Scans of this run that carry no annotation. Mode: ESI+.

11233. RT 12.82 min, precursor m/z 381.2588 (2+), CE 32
55.0542:9 81.0701:14 84.0809:37 93.0706:8 95.0861:8 105.0706:9 128.2701:8 131.0854:8 215.1441:26 281.0970:8 281.1922:20 294.1882:8 299.2024:64 300.2060:8 316.2258:12 317.2054:8 331.2300:12 340.2439:17 340.7440:9 349.2516:28 358.2586:22 372.2545:34 372.7556:16 378.7506:8 379.1931:11 399.3058:13 445.3083:100 446.3119:21

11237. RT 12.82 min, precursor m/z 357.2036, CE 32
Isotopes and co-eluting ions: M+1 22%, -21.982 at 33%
357.2037:100 357.3653:1 357.4064:1

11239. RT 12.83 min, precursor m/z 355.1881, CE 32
56.9647:2 133.0642:3 143.0837:1 145.0642:2 185.0943:2 215.1425:3 216.1476:2 273.0789:5 274.0817:3 281.1882:1 291.0909:9 292.0926:5 299.2021:3 300.2032:5 317.2107:5 318.2124:5 323.1801:2 355.1861:100

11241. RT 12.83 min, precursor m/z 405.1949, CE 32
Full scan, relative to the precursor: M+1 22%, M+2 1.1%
56.9651:5 165.0226:8 167.0370:3 177.0215:4 183.0329:5 185.0492:2 195.0332:3 247.1077:4 259.0650:3 265.1161:5 273.0800:40 291.0908:50 305.1045:2 355.1576:7 369.2055:4 373.1690:85 387.1837:5 391.1794:100

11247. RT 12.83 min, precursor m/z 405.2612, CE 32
56.9650:4 165.0225:7 167.0371:2 171.0682:2 177.0225:5 183.0347:4 195.0327:4 247.1067:4 259.0637:3 265.1151:7 273.0798:31 277.0714:2 291.0903:34 355.1573:5 373.1688:100 387.1811:2 391.1793:98 405.2592:24

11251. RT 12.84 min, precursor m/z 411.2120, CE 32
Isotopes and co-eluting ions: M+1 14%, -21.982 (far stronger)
71.0849:2 81.0697:3 247.0688:2 265.0781:6 279.0980:10 283.0884:6 297.1078:18 361.1756:20 379.1859:78 379.2959:3 397.1973:100 411.2094:50

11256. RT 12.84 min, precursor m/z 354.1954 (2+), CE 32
71.0856:5 99.0804:5 133.0650:7 167.0858:6 183.1150:4 185.0970:13 201.1280:7 203.1404:4 215.1439:10 217.1209:4 219.1386:5 233.1538:4 265.1162:5 273.0804:18 281.1896:13 291.0908:24 299.2006:30 300.2044:5 317.2113:62 318.2161:10 335.2223:10 345.1915:6 354.1922:27 373.1688:100 374.1729:15 391.1794:84 392.1829:12 405.1953:7

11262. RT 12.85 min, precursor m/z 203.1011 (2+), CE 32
55.0547:5 56.9652:8 105.0707:5 107.0492:5 119.0864:7 121.0647:5 129.0700:13 133.0649:20 143.0857:10 147.0814:16 157.1014:23 159.0569:9 161.0969:10 165.0945:6 167.0847:7 174.0981:17 175.1129:8 178.0836:19 178.5850:5 183.1044:6 185.0966:80 187.0883:100 187.5897:22 189.0174:5 194.0970:5 196.0936:78 196.5947:18 205.1000:6

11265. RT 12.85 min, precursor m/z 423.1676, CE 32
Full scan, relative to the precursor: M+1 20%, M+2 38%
140.9852:4 169.0165:4 182.9969:3 184.0042:4 185.0114:10 203.0231:5 205.0178:3 209.0114:3 219.0324:6 221.0476:15 235.0652:3 237.0382:9 249.0834:9 263.0547:4 265.0737:3 277.0710:7 281.0728:4 283.0869:4 291.0477:18 295.0831:7 301.1105:5 305.1035:4 319.1202:37 337.1310:63 363.1483:3 373.1302:12 391.1416:100 409.1527:20

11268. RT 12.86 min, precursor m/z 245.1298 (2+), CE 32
62.0601:16 71.0855:12 83.0852:13 99.0805:92 113.0343:18 173.0484:37 173.0876:11 178.0828:16 183.9135:45 187.0882:100 187.5892:15 196.0941:79 196.5949:13 199.9454:14 201.0239:22 203.1031:20 213.9588:14 217.9539:25 218.8680:20 220.8840:18 223.1359:59 223.6373:12 227.2570:16 231.0353:30 231.9693:11 291.0903:12 373.1678:65 391.1862:25

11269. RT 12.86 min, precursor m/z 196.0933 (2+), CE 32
55.9348:5 71.9293:11 72.9373:10 73.9451:4 89.9399:18 90.9480:5 99.9354:3 102.9477:4 104.9638:3 105.9350:65 106.9419:2 107.9515:4 117.9344:26 118.9429:8 119.9501:5 123.9455:5 131.9494:26 133.9675:2 135.9460:4 149.9327:2 149.9612:100 163.9769:18 167.9717:9

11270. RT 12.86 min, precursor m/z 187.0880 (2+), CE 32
56.9652:17 67.0547:18 84.9595:14 90.9033:25 100.9913:16 105.0702:12 106.9442:18 108.9596:23 109.1014:43 117.0702:49 119.9514:15 122.9296:100 131.0855:75 140.9406:86 141.0162:20 141.0705:19 143.0860:18 145.0658:52 145.1017:71 154.9644:24 155.0383:15 159.0132:14 159.0858:34 159.1146:35 169.1017:35 173.0142:17 173.0475:72 191.0606:16

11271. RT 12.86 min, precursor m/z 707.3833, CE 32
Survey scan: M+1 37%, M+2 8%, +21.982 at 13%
177.0222:3 195.0325:2 247.1098:3 259.0637:4 265.1156:7 273.0797:7 277.0703:3 283.1227:2 291.0902:9 355.1586:5 373.1687:100 391.1793:82 405.1948:5 707.3862:49

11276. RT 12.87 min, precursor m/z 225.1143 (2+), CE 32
84.9598:16 99.0801:10 141.0697:6 143.0849:10 144.9976:7 155.0863:14 160.9879:5 164.9671:5 169.1018:18 178.9990:8 181.1004:10 183.0134:11 183.0791:10 183.1153:13 187.0877:31 196.0936:39 196.5947:8 197.0119:17 197.0955:13 197.1320:8 203.1027:8 207.1164:19 209.0290:6 210.9462:18 211.0471:7 227.0414:100 228.9566:5 229.0125:7

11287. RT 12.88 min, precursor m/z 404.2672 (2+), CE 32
70.0653:5 72.0809:4 81.0700:7 83.0857:8 85.0655:3 109.0649:4 114.1027:28 215.1418:8 237.1612:4 273.0805:11 281.1895:3 291.0905:17 299.2027:13 345.2166:8 354.7340:4 355.1568:12 370.2735:8 372.1283:9 373.1693:100 373.2631:6 386.2520:7 390.1441:11 391.1794:80 395.2638:21 395.7655:11 404.2629:47 429.3216:16 430.3215:3

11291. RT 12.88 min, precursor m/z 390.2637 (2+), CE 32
55.0546:12 69.0699:16 81.0704:32 83.0852:19 84.0804:45 86.0967:12 281.0846:19 282.0868:26 290.0544:12 299.2023:15 319.1248:33 322.2086:17 337.1340:33 349.2469:30 358.1931:83 359.2664:17 363.2495:47 363.7509:19 372.1436:17 372.2532:44 372.7519:19 373.1610:31 376.2029:100 381.2597:55 381.7632:25 401.3283:12 408.1579:16 445.3062:19

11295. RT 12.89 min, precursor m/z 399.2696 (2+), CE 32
56.6543:12 75.1055:11 81.0703:23 83.0855:22 84.0809:40 90.1055:11 151.1108:16 188.7234:12 297.1077:22 332.2242:12 340.2430:18 349.2461:24 350.2492:15 361.1796:16 363.2511:28 372.2526:38 379.1882:60 381.1704:21 381.2616:43 381.7644:30 390.2599:46 397.1953:100

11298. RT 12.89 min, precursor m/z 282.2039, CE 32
155.0848:8 156.0870:8 167.0848:5 168.0888:8 169.0996:5 170.1045:13 180.0877:9 183.0797:6 183.1133:6 184.0836:12 184.1210:15 193.1004:6 194.1047:12 197.0958:9 198.0991:20 198.1367:9 207.1145:8 208.1203:15 211.1114:15 212.1153:36 222.1354:5 225.1248:11 226.1305:19 238.1656:5 240.1416:6 250.1779:100 254.1978:12 264.1832:34

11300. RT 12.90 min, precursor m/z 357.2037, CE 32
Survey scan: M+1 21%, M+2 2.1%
339.1934:3 357.2037:100

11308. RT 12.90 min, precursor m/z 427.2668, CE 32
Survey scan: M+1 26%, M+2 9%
72.0806:40 81.0693:11 114.1036:13 130.9993:12 143.0868:17 185.0106:20 189.0048:21 203.0200:17 207.0177:11 213.0365:17 219.0290:15 221.0464:11 305.1015:15 319.1176:38 323.1141:43 371.1337:100 373.1326:90 377.1288:75 389.1410:38 391.1428:39 395.1402:55 413.1544:30 418.2742:12

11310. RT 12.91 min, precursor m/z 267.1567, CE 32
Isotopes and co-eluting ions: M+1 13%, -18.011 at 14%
81.0699:6 95.0853:6 267.1531:100

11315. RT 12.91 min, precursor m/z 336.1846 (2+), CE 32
67.0545:11 95.0857:5 105.0700:6 109.1014:24 131.0859:6 133.0652:7 133.1010:5 145.0644:5 155.0857:4 159.0804:6 165.0225:4 173.0961:5 183.0331:5 203.1436:4 215.1439:19 281.1894:11 282.1938:5 299.2007:26 300.2043:12 317.2098:5 318.2138:10 336.1833:21 355.1581:73 356.1617:12 373.1688:100 374.1719:17 387.1848:7 391.1805:4

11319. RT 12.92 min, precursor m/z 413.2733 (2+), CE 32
65.5053:17 67.0543:24 91.2484:13 107.0872:15 114.1027:24 117.0702:20 126.3281:14 129.0702:19 301.1422:43 305.0753:17 309.0999:37 327.1141:19 336.6883:26 367.1296:26 369.1461:79 373.1725:29 373.2630:18 374.1689:17 379.1869:42 381.1051:100 381.1920:48 382.1303:19 395.2652:53 395.7705:22 399.1396:84 400.1472:18 404.2802:85 404.7792:34

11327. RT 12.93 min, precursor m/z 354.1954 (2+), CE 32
51.2160:3 51.6937:3 56.9656:4 67.0544:8 95.0859:4 105.0681:4 109.1016:12 129.0713:5 131.0859:4 133.0659:8 143.0867:5 145.0648:6 157.1036:5 165.0235:4 215.1452:9 247.0670:11 265.0764:12 281.1906:10 299.2001:19 301.2162:5 317.2104:29 336.1843:18 336.6894:9 356.1629:12 373.1698:100 374.1725:13 391.1767:17

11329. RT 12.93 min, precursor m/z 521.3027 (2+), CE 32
133.0651:6 145.0665:8 155.0856:4 159.0821:15 169.1017:5 183.1185:6 203.1446:9 211.1131:7 215.1443:44 229.1236:5 247.0634:20 265.0732:13 271.2043:4 281.1900:22 299.2007:69 300.2066:8 317.2137:18 336.1812:5 355.1581:52 363.1436:5 373.1691:100 373.2772:4 374.1717:12 391.1795:30 689.3758:17 690.3846:5 707.3837:90 708.3870:30

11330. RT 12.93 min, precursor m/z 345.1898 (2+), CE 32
67.0544:7 107.0487:4 109.1007:13 131.0856:4 133.0655:4 145.0658:5 159.0815:5 165.0230:4 171.1168:6 183.1178:5 211.1089:4 215.1448:15 247.0644:10 265.0749:9 281.1901:9 291.0910:6 296.9507:4 299.1992:22 317.2147:19 327.2267:14 336.1870:18 336.6848:6 355.1584:66 356.1603:10 373.1682:100 374.1694:17 387.1852:5 391.1822:14

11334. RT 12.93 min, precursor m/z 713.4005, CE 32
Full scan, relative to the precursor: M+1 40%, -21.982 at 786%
339.1935:4 361.1741:7 379.1856:100 657.3694:6 694.4713:3

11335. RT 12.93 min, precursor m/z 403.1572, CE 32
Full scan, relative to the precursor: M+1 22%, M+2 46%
55.9345:4 56.9425:3 70.9578:3 72.9372:9 81.0335:2 128.9635:2 166.9787:5 175.0205:3 178.9790:5 179.0157:6 182.9739:3 189.0365:3 192.9964:4 199.0162:2 201.0379:2 213.0362:20 215.0514:4 220.9893:2 227.0525:3 243.0459:8 269.1025:4 297.0940:2 299.1072:7 319.1000:3 357.1903:7 371.1303:100 385.2224:3 389.1413:35

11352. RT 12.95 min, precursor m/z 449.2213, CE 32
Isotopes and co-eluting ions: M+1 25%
56.9651:3 191.0382:6 193.0539:2 207.0329:2 209.0491:8 211.0650:3 219.0337:4 225.0427:3 237.0432:6 247.0641:3 248.0717:5 265.0708:2 273.0801:3 291.0905:8 309.1021:3 329.1785:13 347.1900:6 355.1969:3 373.1789:5 381.1747:7 399.1846:44 403.2014:3 405.1987:3 417.1949:100 435.2054:20 440.2924:6 440.7917:2 447.1940:3

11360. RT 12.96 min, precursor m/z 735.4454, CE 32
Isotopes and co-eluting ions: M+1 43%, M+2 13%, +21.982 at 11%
201.1290:27 357.2045:100 379.1899:34 395.3563:24 401.2315:68

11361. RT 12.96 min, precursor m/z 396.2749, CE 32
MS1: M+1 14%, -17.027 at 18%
69.0705:40 109.1010:39 113.8840:40 114.1038:54 131.0858:46 141.1441:35 159.1251:47 169.1016:38 299.1968:47 311.2114:81 325.2177:83 339.0677:45 365.1658:100 383.1685:37

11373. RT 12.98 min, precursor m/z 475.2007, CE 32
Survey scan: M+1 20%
56.9653:4 123.0448:2 171.0696:2 183.0334:2 203.0372:5 221.0492:9 273.1217:2 291.1303:5 333.1700:3 381.1723:6 399.1842:35 417.1937:17 425.1665:5 443.1746:46 461.0319:2 461.1847:100

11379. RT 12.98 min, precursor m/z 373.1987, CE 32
56.9651:16 110.9754:4 165.0226:6 167.0378:4 171.0356:3 171.0694:13 177.0219:24 183.0339:7 185.0491:5 189.0802:6 193.0186:5 195.0333:33 213.0465:6 219.0333:3 223.0274:4 246.1234:3 247.1032:18 259.0620:12 263.0942:10 265.1147:34 277.0721:11 281.1038:18 283.1258:11 299.1233:4 319.1263:9 333.1349:3 337.1493:5 355.1581:100

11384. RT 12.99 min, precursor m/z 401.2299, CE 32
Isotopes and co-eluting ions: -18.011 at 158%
55.9352:17 81.0705:17 119.0878:24 147.0810:22 204.9958:27 261.1844:75 316.1110:80 318.1013:18 329.1084:100 341.7530:24 350.7676:20 357.1404:36 359.7512:21 364.7600:21 370.1299:45 381.1928:35 383.2117:32 387.1347:32 399.2036:63

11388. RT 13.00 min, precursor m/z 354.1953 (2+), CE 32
71.0857:5 91.0542:5 99.0802:4 155.0856:3 157.1011:3 167.0858:5 177.0222:5 183.1161:5 185.0966:15 201.1260:6 203.1061:3 203.1438:4 215.1450:5 247.1039:5 259.0638:4 263.1798:3 265.1103:4 281.1896:11 299.2008:34 300.2040:4 317.2112:42 318.2145:7 356.1608:3 373.1689:100 374.1715:15 391.1796:67 392.1805:9 405.1929:4

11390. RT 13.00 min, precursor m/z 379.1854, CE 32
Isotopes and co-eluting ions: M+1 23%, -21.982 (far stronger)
77.9689:1 116.9919:1 172.0471:2 279.0970:2 339.1962:1 361.1757:1 379.1855:100

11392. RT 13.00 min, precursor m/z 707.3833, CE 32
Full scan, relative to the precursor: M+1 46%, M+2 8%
56.9651:2 177.0219:3 195.0330:3 247.1035:5 259.0614:3 263.0929:3 265.1127:7 281.1023:2 355.1581:37 373.1686:100 391.1792:67 405.1949:4 689.3775:3 707.3842:42

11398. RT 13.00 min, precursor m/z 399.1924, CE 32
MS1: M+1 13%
71.0858:4 84.0811:2 99.0802:3 119.0863:2 261.1858:4 265.0806:5 283.0897:6 327.1107:7 355.1446:2 361.1756:10 363.1717:5 379.1862:34 381.1856:24 397.1967:100

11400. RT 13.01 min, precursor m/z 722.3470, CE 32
55.9347:10 72.9372:5 191.9979:11 204.9945:10 220.9890:9 280.0884:8 281.0849:7 289.0515:8 301.0905:5 304.0879:4 313.0521:12 316.1144:14 318.1066:7 319.0990:13 328.1143:4 342.1313:4 370.1299:68 371.1307:100 372.1403:4 387.1443:4 388.1397:85 389.1411:23 406.1485:21 605.2576:7 623.2669:5 686.3277:40 704.3441:8 722.3558:9

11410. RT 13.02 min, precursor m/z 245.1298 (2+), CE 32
56.9653:9 71.0860:10 84.9597:8 99.0807:73 113.0353:11 129.0703:8 131.0861:14 147.0816:10 159.1180:7 173.0481:27 174.0987:13 178.0833:10 183.9114:20 187.0880:94 187.5912:14 196.0932:100 196.1315:7 196.5951:16 201.0238:16 203.1024:16 205.0990:7 218.8677:12 220.8836:10 223.1347:47 231.0334:23 373.1696:59 374.1704:10 391.1793:19

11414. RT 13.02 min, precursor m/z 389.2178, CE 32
72.9376:10 145.0655:5 168.9963:7 177.0394:8 178.9801:8 180.9958:8 182.9747:20 192.9951:45 204.9954:12 208.9908:9 220.9903:8 235.0064:7 261.0583:9 263.0752:12 277.0900:7 279.0697:12 281.0840:91 285.1674:5 293.0826:7 301.0886:7 303.1795:6 305.0807:5 317.1192:11 319.0994:19 335.1319:6 357.1938:40 371.1315:49 375.2011:100

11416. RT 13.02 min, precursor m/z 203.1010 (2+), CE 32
81.0700:6 84.9598:6 91.0544:10 105.0701:25 107.0496:7 109.0650:6 119.0855:17 121.0650:12 129.0699:17 133.0648:34 133.1000:9 143.0859:25 147.0806:46 156.9627:6 157.1020:30 159.0816:9 161.0970:26 161.1331:19 167.0854:9 174.0992:7 175.1127:14 175.1494:6 178.0823:7 185.0967:100 185.1317:9 187.0883:30 187.5887:6 196.0936:24

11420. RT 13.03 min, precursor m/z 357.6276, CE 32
89.2943:90 268.8268:74 302.8040:100

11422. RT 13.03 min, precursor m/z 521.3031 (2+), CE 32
106.1381:32 163.9667:30 179.1656:37 299.1996:30 302.7576:38 317.2125:86 355.1557:32 373.1700:89 391.1769:94 405.1952:61 707.3806:100

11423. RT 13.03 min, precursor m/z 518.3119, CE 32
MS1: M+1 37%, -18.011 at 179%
107.8750:3 174.0916:5 217.2725:4 225.2077:3 228.1391:5 272.1683:3 274.1443:9 292.1549:9 304.1556:5 328.2257:9 369.2024:6 373.1624:4 374.2278:5 379.1731:3 436.2865:6 454.2965:23 500.3062:6 518.3127:100

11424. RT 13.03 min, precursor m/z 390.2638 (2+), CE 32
81.0700:6 84.0809:11 182.9756:6 192.9964:8 219.0320:6 221.0500:6 223.0269:5 281.0826:19 282.0872:36 299.2032:9 301.1132:8 304.1873:6 318.1226:6 319.1201:30 320.1047:8 337.1314:40 349.2509:14 358.1906:29 363.2464:7 372.1366:25 372.2438:21 372.7515:5 373.1685:13 374.1732:6 376.2038:100 381.2557:13 409.1580:5 445.3078:10

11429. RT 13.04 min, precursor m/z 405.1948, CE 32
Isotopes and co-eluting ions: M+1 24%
56.9652:2 177.0233:6 183.1019:4 195.0351:2 205.1237:5 245.0882:2 247.1046:5 259.0628:2 263.0959:2 265.1112:5 281.1082:2 355.1581:27 373.1683:100 391.1786:74 405.1896:9

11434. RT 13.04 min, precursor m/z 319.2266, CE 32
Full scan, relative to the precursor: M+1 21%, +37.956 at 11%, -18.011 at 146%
55.0546:7 81.0698:7 91.0545:7 93.0702:8 95.0863:8 105.0699:10 107.0495:10 117.0699:7 119.0856:8 121.0650:15 131.0858:11 133.0653:12 145.1014:7 147.0799:10 157.1016:7 159.1173:10 161.1329:6 173.1329:6 185.1333:7 187.1104:7 191.1431:43 202.8741:7 203.1433:16 265.1921:7 273.2212:22 283.2045:25 301.2151:100 319.2241:80

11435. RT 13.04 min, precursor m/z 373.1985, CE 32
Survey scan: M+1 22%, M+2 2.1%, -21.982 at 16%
56.9651:1 147.0415:2 171.0708:1 177.0232:1 195.0351:2 245.1154:1 246.1231:1 247.0970:1 247.1420:1 259.0635:1 265.1145:2 277.0741:1 281.1059:1 283.1248:1 331.1873:1 355.1567:6 359.2121:1 373.1962:100

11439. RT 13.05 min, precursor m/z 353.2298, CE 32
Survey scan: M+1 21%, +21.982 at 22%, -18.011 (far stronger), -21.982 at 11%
73.9980:1 84.0370:1 274.9831:1 353.2306:100

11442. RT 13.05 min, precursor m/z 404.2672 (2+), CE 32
67.0542:9 70.0650:20 79.0542:9 81.0695:23 112.0857:8 114.1027:79 159.0811:14 215.1450:23 228.1519:10 237.1604:20 281.1888:17 299.2000:42 300.2042:9 316.2242:16 355.1562:28 364.2584:22 370.2761:31 372.1440:21 373.1670:90 373.2673:17 373.7683:9 386.2512:68 386.7590:11 390.1599:23 391.1808:100 395.2620:92 395.7672:37 429.3216:56

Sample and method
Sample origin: Homo sapiens
Instrument: Thermo Q Exactive HF-X Orbitrap
Study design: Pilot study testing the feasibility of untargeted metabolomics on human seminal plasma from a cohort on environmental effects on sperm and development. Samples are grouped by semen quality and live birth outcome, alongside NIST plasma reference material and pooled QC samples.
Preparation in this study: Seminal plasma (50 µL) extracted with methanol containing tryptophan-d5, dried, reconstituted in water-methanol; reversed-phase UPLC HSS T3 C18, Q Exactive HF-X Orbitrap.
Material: seminal plasma
Birth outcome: Live birth
Clinical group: low semen quality
This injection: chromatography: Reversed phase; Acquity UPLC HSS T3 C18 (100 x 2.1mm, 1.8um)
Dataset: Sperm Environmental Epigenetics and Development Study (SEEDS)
